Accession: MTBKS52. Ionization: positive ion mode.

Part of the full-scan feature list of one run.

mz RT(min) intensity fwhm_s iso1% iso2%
223.981 0.71 6.6e2 4 - -
182.959 0.71 4.9e2 4 - -
640.838 0.71 4.5e2 5 - -
638.837 0.71 4.0e2 4 - -
639.840 0.71 4.0e2 3 - -
112.010 0.71 3.7e2 5 - -
111.013 0.71 3.5e2 5 - -
671.789 0.71 3.1e2 4 65 45
213.912 0.71 3.0e2 4 - -
669.788 0.71 3.0e2 4 - -
225.982 0.71 2.8e2 4 19 13
382.909 0.71 2.8e2 3 - -
642.832 0.71 2.8e2 4 - -
413.861 0.71 2.5e2 4 - -
268.939 0.71 2.0e2 3 - -
643.822 0.71 1.7e2 3 - -
201.971 0.71 1.7e2 3 - -
151.038 0.71 1.5e2 4 - -
415.857 0.71 1.4e2 4 - -
231.919 0.71 1.3e2 4 - -
214.912 0.71 1.2e2 4 - -
112.973 0.71 1.2e2 5 - -
644.819 0.71 1.2e2 3 - -
524.871 0.71 1.1e2 3 - -
410.905 0.71 1.1e2 4 - -
269.941 0.71 1.0e2 3 - -
555.824 0.71 9.3e1 4 - -
110.003 0.72 8.1e2 4 - -
200.969 0.72 4.2e2 4 - -
641.833 0.72 3.6e2 3 - -
254.936 0.72 3.1e2 4 - -
140.964 0.72 2.9e2 5 - -
670.790 0.72 2.7e2 3 - -
224.985 0.72 2.6e2 5 - -
384.909 0.72 2.0e2 4 - -
184.959 0.72 1.8e2 4 17 -
202.968 0.72 1.7e2 4 - -
183.963 0.72 1.7e2 4 - -
114.992 0.72 1.7e2 4 - -
414.866 0.72 1.5e2 4 - -
444.806 0.72 1.2e2 4 - -
299.892 0.72 1.2e2 4 - -
527.852 0.72 1.0e2 3 - -
702.742 0.72 9.9e1 3 62 -
701.742 0.72 9.5e1 4 - -
128.024 0.73 1.6e2 5 - -
700.757 0.73 9.5e1 4 - -
322.853 0.76 5.5e2 2 - -
351.806 0.76 3.6e2 2 - -
542.697 0.78 5.8e2 3 - -
544.696 0.78 3.1e2 3 - -
274.866 0.78 2.3e2 3 - -
460.744 0.78 2.3e2 3 - -
526.726 0.78 1.8e2 3 - -
442.769 0.78 1.4e2 3 - -
380.748 0.79 4.6e2 2 - -
716.561 0.79 3.2e2 2 - -
464.704 0.79 2.8e2 2 - -
382.747 0.79 2.4e2 2 - -
718.559 0.79 2.3e2 2 - -
800.510 0.79 2.2e2 2 - -
808.472 0.79 1.2e2 3 - -
290.835 0.79 2.5e3 3 - -
206.878 0.79 1.5e3 3 - -
122.926 0.79 9.8e2 3 - -
292.837 0.79 8.5e2 3 - -
208.881 0.79 5.0e2 3 - -
124.927 0.79 1.9e2 3 - -
806.482 0.79 1.8e2 2 - -
890.435 0.79 1.0e2 3 - -
622.590 0.80 1.2e2 4 - -
112.901 0.81 5.7e2 2 - -
114.898 0.81 3.0e2 2 - -
204.868 0.82 3.2e2 3 - -
175.119 0.83 2.1e2 2 - -
222.025 0.83 1.6e2 2 - -
185.032 0.84 4.3e2 4 - -
184.073 0.84 1.4e2 3 - -
105.115 0.84 1.0e2 3 - -
258.103 0.85 2.1e2 3 - -
186.019 0.85 1.8e2 4 - -
174.895 0.85 1.7e2 5 - -
130.050 0.85 4.9e2 4 - -
215.015 0.86 2.3e2 4 - -
104.076 0.86 2.3e2 3 - -
102.060 0.86 1.3e2 3 - -
148.061 0.87 4.9e2 7 14 -
147.077 0.87 3.4e2 4 - -
219.023 0.87 2.5e2 5 - -
455.089 0.89 9.8e2 2 - -
138.053 0.90 5.6e2 2 - -
293.053 0.90 4.6e2 3 - -
294.055 0.90 1.6e2 2 - -
263.009 0.91 4.1e2 8 - -
116.072 0.92 4.9e2 3 - -
489.162 0.92 2.4e2 3 - -
543.097 0.93 9.1e2 3 25 15
276.110 0.93 6.0e2 3 - -
335.050 0.93 4.5e2 3 - -
127.043 0.93 2.2e2 3 - -
123.060 0.93 1.6e2 2 - -
145.051 0.93 1.5e2 3 - -
484.092 0.93 1.2e2 3 - -
381.042 0.94 3.5e3 4 - -
348.053 0.94 9.9e2 3 - -
723.144 0.94 4.9e2 4 - -
365.088 0.94 4.8e2 5 16 -
503.180 0.94 2.0e2 3 - -
1065.225 0.94 1.7e2 3 - -
738.094 0.94 1.4e2 4 - -
161.095 0.94 1.3e2 4 - -
514.096 0.94 1.2e2 3 - -
707.162 0.94 1.0e2 3 - -
382.058 0.95 1.2e3 3 - -
383.059 0.95 9.7e2 5 19 -
673.121 0.95 1.0e2 2 - -
460.177 0.96 2.9e2 3 23 -
229.150 0.96 9.7e1 2 - -
118.089 0.97 2.6e2 3 - -
277.023 0.97 1.5e2 8 17 -
516.977 0.98 1.4e2 6 - -
242.982 0.99 7.4e2 4 10 13
280.938 0.99 1.7e2 3 - -
276.112 1.23 1.2e2 5 - -
118.089 1.32 2.3e2 3 - -
348.050 1.33 1.1e3 3 - -
277.023 1.33 1.1e2 5 - -
133.034 1.41 1.0e2 6 - -
150.059 1.42 2.0e2 7 - -
133.036 1.43 1.1e2 5 - -
449.948 1.48 1.7e2 4 - -
242.984 1.49 3.5e2 4 - -
169.012 1.49 3.3e2 3 9 -
462.953 1.49 2.0e2 3 20 -
405.963 1.49 1.1e2 4 - -
113.028 1.49 1.1e2 4 - -
450.960 1.49 1.0e2 5 34 -
141.021 1.49 9.7e1 4 - -
165.055 1.50 1.1e2 6 - -
393.965 1.51 3.9e2 4 - -
437.949 1.51 3.0e2 5 - -
438.958 1.51 2.8e2 4 - -
129.021 1.51 2.2e2 4 - -
139.004 1.51 2.2e2 4 - -
337.075 1.52 3.5e2 3 28 -
139.006 1.52 2.1e2 4 - -
123.047 1.74 2.9e2 13 12 -
322.072 1.81 4.0e2 3 18 -
643.130 1.81 2.2e2 3 31 -
330.046 1.82 1.9e2 3 - -
332.120 1.83 2.5e2 3 - -
113.039 1.84 9.3e1 4 - -
147.047 1.86 9.3e1 5 - -
182.076 1.88 6.9e2 5 - -
165.053 1.88 4.6e2 5 - -
136.078 1.88 2.6e2 5 - -
183.082 1.88 1.2e2 5 - -
289.962 1.88 1.0e2 5 - -
307.069 1.89 2.8e2 4 25 -
613.119 1.89 2.3e2 3 - -
101.028 1.89 1.8e2 5 - -
407.980 1.89 1.4e2 4 20 -
132.102 1.95 4.9e2 4 - -
348.055 1.96 4.6e2 4 16 -
269.100 1.98 6.3e2 3 16 -
136.063 1.98 4.7e2 3 8 -
132.099 2.05 6.3e2 3 - -
152.059 2.05 2.3e2 4 - -
284.092 2.05 1.3e2 3 - -
133.108 2.05 1.0e2 3 - -
346.099 2.11 1.6e2 4 - -
334.149 2.11 1.1e2 3 11 -
229.149 2.17 1.3e2 6 - -
538.091 2.31 1.0e2 5 - -
247.123 2.46 1.1e2 2 - -
120.076 2.55 7.8e2 3 - -
167.090 2.55 2.6e2 3 - -
121.087 2.55 2.0e2 3 - -
131.053 2.55 9.9e1 3 - -
369.982 2.65 1.0e2 4 40 -
203.137 2.66 9.5e1 4 - -
281.141 2.67 1.6e2 2 - -
220.112 2.71 5.1e2 3 - -
219.131 2.74 2.2e2 4 - -
219.047 2.77 9.6e1 4 - -
203.137 2.86 1.6e2 3 - -
233.146 2.86 1.3e2 2 - -
231.167 2.90 1.0e2 3 - -
474.149 2.93 5.5e2 4 42 -
158.963 3.03 1.1e2 70 - -
298.090 3.04 2.6e2 4 18 -
501.095 3.05 3.3e2 3 25 -
231.166 3.09 1.3e2 2 - -
229.150 3.12 9.7e1 5 - -
448.167 3.14 1.0e3 3 24 -
205.092 3.20 4.7e2 3 - -
189.070 3.20 1.7e2 4 - -
206.100 3.20 1.0e2 2 - -
189.072 3.21 1.8e2 4 - -
561.205 3.26 3.1e2 3 - -
359.214 3.31 1.3e2 3 - -
231.163 3.35 3.1e2 3 - -
611.123 3.51 1.9e2 3 - -
438.167 3.57 2.6e2 3 - -
279.131 3.57 9.4e1 3 - -
1214.110 3.59 1.1e2 3 - -
582.116 3.60 3.4e3 4 33 8
1161.193 3.60 5.3e2 3 57 21
563.099 3.60 2.3e2 3 26 -
580.105 3.60 2.2e2 4 - -
1741.272 3.60 1.7e2 2 - -
613.099 3.60 1.5e2 4 38 -
607.559 3.60 1.1e2 3 - -
579.098 3.62 1.3e2 4 - -
438.164 3.64 2.1e2 3 - -
727.146 3.65 9.5e1 5 - -
449.082 3.66 1.5e2 4 - -
467.092 3.67 1.3e2 4 - -
401.143 3.70 1.5e2 3 15 -
408.157 3.77 1.7e2 3 - -
595.124 3.78 3.4e2 3 - -
743.148 3.78 1.0e2 3 33 -
1162.212 3.80 1.4e2 3 - -
584.120 3.81 2.5e2 3 - -
608.066 3.81 9.5e1 4 - -
579.099 3.81 1.5e2 7 - -
727.156 3.83 1.5e2 4 - -
408.161 3.85 1.6e2 3 - -
582.116 3.86 3.3e3 6 34 8
1161.194 3.86 4.6e2 3 55 21
580.104 3.86 2.2e2 6 - -
613.102 3.86 2.0e2 7 32 14
1741.285 3.86 1.5e2 6 80 -
1214.104 3.86 1.4e2 6 - -
634.017 3.86 1.1e2 3 - -
563.100 3.86 2.7e2 4 35 -
245.180 3.86 2.6e2 3 - -
1145.200 3.87 2.6e2 3 - -
422.140 3.87 1.1e2 3 - -
1146.218 3.88 1.5e2 3 - -
566.120 3.89 3.2e3 3 31 -
547.104 3.89 2.9e2 4 32 -
547.111 3.90 3.0e2 4 31 -
612.125 3.92 4.9e3 3 36 10
449.083 3.92 4.1e2 3 22 -
1221.209 3.92 2.7e2 3 65 -
664.031 3.92 2.1e2 5 - -
665.037 3.92 1.9e2 4 - -
1274.122 3.92 1.7e2 3 96 -
643.108 3.92 1.6e2 4 38 -
610.111 3.93 2.9e2 3 - -
609.103 3.93 1.7e2 3 - -
665.028 3.94 2.1e2 5 28 -
515.109 3.95 1.6e2 3 28 -
757.158 3.97 1.6e2 3 - -
727.152 3.97 9.8e1 3 - -
422.143 3.98 1.0e2 3 - -
291.166 3.99 1.1e2 3 - -
595.127 4.00 9.3e2 3 33 9
337.043 4.00 1.6e2 5 - -
652.766 4.04 2.0e2 3 80 -
566.121 4.06 2.8e3 3 29 6
245.179 4.06 3.0e2 3 - -
547.113 4.06 2.0e2 4 33 -
957.068 4.06 1.1e2 3 - -
340.057 4.08 1.1e3 4 - -
727.153 4.08 2.9e2 3 39 -
729.995 4.08 3.4e2 3 67 25
1068.022 4.08 2.4e2 2 84 -
787.178 4.08 1.6e2 3 - -
433.995 4.08 1.4e2 3 25 -
341.066 4.09 2.7e2 4 - -
450.085 4.12 1.0e3 3 28 -
431.077 4.12 1.0e2 4 - -
618.024 4.15 1.0e2 3 - -
565.088 4.16 6.6e3 2 - -
566.120 4.16 4.1e3 4 34 -
547.108 4.16 4.6e2 4 - -
1129.210 4.16 2.2e2 3 69 27
1693.293 4.16 1.8e2 3 - -
1183.120 4.16 1.7e2 2 49 -
587.100 4.16 9.8e1 5 26 -
548.120 4.17 1.4e2 4 - -
1182.110 4.17 1.2e2 3 - -
595.126 4.22 7.6e2 3 - -
757.163 4.24 9.6e1 4 - -
237.186 4.25 1.0e2 4 - -
596.130 4.29 5.1e3 4 39 10
433.088 4.29 6.0e2 3 - -
648.032 4.29 2.5e2 5 - -
649.037 4.29 2.5e2 3 31 -
1242.132 4.29 2.3e2 3 99 57
597.869 4.29 1.9e2 3 - -
598.856 4.29 9.6e1 4 56 -
617.111 4.29 9.5e1 5 - -
480.192 4.34 1.2e3 3 21 -
158.962 4.34 1.0e2 16 - -
757.134 4.39 8.2e3 3 35 11
565.119 4.39 4.2e2 3 31 -
811.051 4.39 1.0e2 3 - -
787.145 4.41 7.2e3 4 37 12
463.100 4.41 3.0e2 4 29 -
1411.268 4.41 1.4e2 4 - -
626.137 4.42 5.3e3 4 38 10
482.209 4.42 9.1e2 3 31 -
463.094 4.42 3.0e2 6 29 -
678.040 4.42 1.8e2 5 - -
627.928 4.42 1.8e2 3 - -
1302.153 4.42 1.1e2 4 114 -
819.135 4.42 1.0e2 4 - -
679.049 4.43 1.8e2 4 - -
480.193 4.47 9.7e2 3 32 -
579.139 4.47 1.0e2 9 - -
771.154 4.50 1.0e2 2 - -
482.208 4.51 6.4e2 3 29 -
801.164 4.51 1.4e2 3 - -
683.096 4.52 1.1e3 3 31 -
653.090 4.52 1.2e2 2 38 -
279.161 4.55 1.6e2 3 - -
433.086 4.56 8.1e2 3 21 -
434.096 4.56 1.8e2 3 22 -
757.139 4.57 1.6e2 3 44 -
787.147 4.59 1.7e2 3 - -
347.155 4.62 1.6e2 3 - -
339.055 4.63 6.5e2 3 - -
340.063 4.63 1.3e2 2 - -
538.191 4.64 1.7e2 4 - -
503.160 4.65 1.2e3 3 26 -
504.164 4.65 3.8e2 4 - -
311.118 4.65 3.2e2 3 - -
341.122 4.65 2.9e2 4 - -
520.162 4.65 1.8e2 3 - -
669.123 4.65 1.4e2 4 - -
358.128 4.65 1.3e2 4 31 -
757.142 4.66 6.0e2 3 - -
593.109 4.66 3.3e2 4 36 -
341.125 4.66 2.7e2 5 - -
323.116 4.66 2.2e2 5 - -
787.150 4.68 2.7e2 3 46 -
147.045 4.68 3.0e2 3 - -
331.140 4.69 1.8e2 3 - -
463.095 4.71 9.6e2 3 25 -
449.082 4.74 5.1e2 3 26 -
339.056 4.74 3.0e2 2 - -
321.050 4.77 1.9e2 2 - -
147.046 4.84 1.3e2 3 - -
802.166 4.85 5.6e3 3 35 9
855.073 4.85 1.2e2 2 - -
177.053 4.85 1.1e2 5 - -
741.147 4.86 5.4e3 3 37 12
493.102 4.86 1.1e3 3 27 7
1571.292 4.86 9.3e1 3 - -
331.064 4.87 1.0e3 3 22 -
772.154 4.88 6.7e3 4 32 9
1541.278 4.88 1.2e2 3 83 40
825.068 4.89 1.7e2 4 34 27
385.110 4.90 2.1e2 3 21 -
655.140 4.91 7.9e2 3 34 -
347.062 4.91 2.2e2 3 - -
509.098 4.91 1.3e2 2 - -
515.122 4.95 5.5e2 3 26 -
207.062 4.95 1.3e2 3 - -
567.136 4.96 1.2e2 3 - -
671.140 4.99 1.7e2 2 44 -
569.279 5.02 1.1e2 4 69 -
639.146 5.03 3.0e3 3 32 10
609.139 5.06 2.4e2 3 - -
655.144 5.06 1.3e2 4 - -
577.115 5.09 1.3e3 3 31 9
347.061 5.09 1.3e2 2 - -
447.161 5.11 1.5e2 3 - -
625.134 5.12 8.4e2 3 32 10
317.021 5.12 1.1e2 4 - -
741.148 5.12 8.7e2 3 - -
743.156 5.12 1.1e2 4 - -
595.127 5.13 1.5e2 8 31 -
801.163 5.15 3.8e2 3 39 -
771.156 5.17 1.0e3 4 39 14
639.152 5.18 1.3e2 3 - -
353.069 5.23 8.7e2 3 24 -
859.124 5.26 5.8e2 3 45 17
492.100 5.29 1.3e2 6 - -
985.181 5.29 2.5e3 3 48 17
494.096 5.29 2.4e3 3 - -
495.113 5.29 7.6e2 4 - -
1038.086 5.29 1.6e2 3 - -
496.109 5.29 1.6e2 3 - -
1039.102 5.29 1.3e2 4 48 -
492.095 5.30 1.7e2 5 - -
331.068 5.30 1.4e2 4 - -
463.096 5.32 5.9e2 3 26 -
214.176 5.33 2.8e2 3 - -
158.963 5.40 1.3e2 36 - -
659.157 5.46 1.8e2 3 - -
659.146 5.47 1.3e2 3 - -
831.169 5.51 7.3e2 2 48 -
744.158 5.51 1.3e2 4 - -
493.102 5.51 1.1e3 4 29 7
745.146 5.52 2.5e2 4 34 15
331.068 5.52 1.1e2 4 - -
